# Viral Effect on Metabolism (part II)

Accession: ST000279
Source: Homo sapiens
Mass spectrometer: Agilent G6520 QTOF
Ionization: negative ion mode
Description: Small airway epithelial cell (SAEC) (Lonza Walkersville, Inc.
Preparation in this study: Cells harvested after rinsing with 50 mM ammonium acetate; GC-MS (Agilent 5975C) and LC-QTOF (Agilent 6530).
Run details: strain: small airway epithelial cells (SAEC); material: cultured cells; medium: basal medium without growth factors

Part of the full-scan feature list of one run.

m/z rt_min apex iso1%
255.023 26.78 1.0e3 -
564.343 26.78 9.2e2 -
383.121 26.78 7.9e2 -
757.426 26.80 1.4e3 -
436.283 26.80 1.3e3 -
232.179 26.80 1.2e3 -
571.240 26.80 1.1e3 -
650.423 26.80 1.1e3 -
278.155 26.80 1.0e3 -
785.408 26.80 8.1e2 -
624.405 26.81 1.5e3 -
389.265 26.81 1.4e3 -
601.347 26.81 1.3e3 -
361.191 26.81 1.2e3 -
502.349 26.81 1.2e3 -
495.291 26.81 1.2e3 -
350.110 26.81 1.0e3 -
773.467 26.81 9.8e2 -
776.431 26.81 8.7e2 -
548.291 26.81 8.6e2 -
623.353 26.81 8.4e2 -
647.348 26.81 7.9e2 -
192.070 26.83 1.8e3 -
460.308 26.83 1.5e3 -
451.312 26.83 1.4e3 -
130.995 26.83 8.4e2 -
268.158 26.83 8.1e2 -
477.328 26.85 1.9e3 -
755.457 26.85 1.8e3 -
566.311 26.85 1.6e3 -
420.260 26.85 1.2e3 -
235.111 26.85 1.1e3 -
321.198 26.85 1.0e3 -
236.178 26.86 1.7e3 -
445.287 26.86 1.6e3 -
462.291 26.86 1.5e3 -
220.065 26.86 1.4e3 -
635.363 26.86 1.3e3 -
495.282 26.86 1.0e3 -
511.294 26.86 1.0e3 -
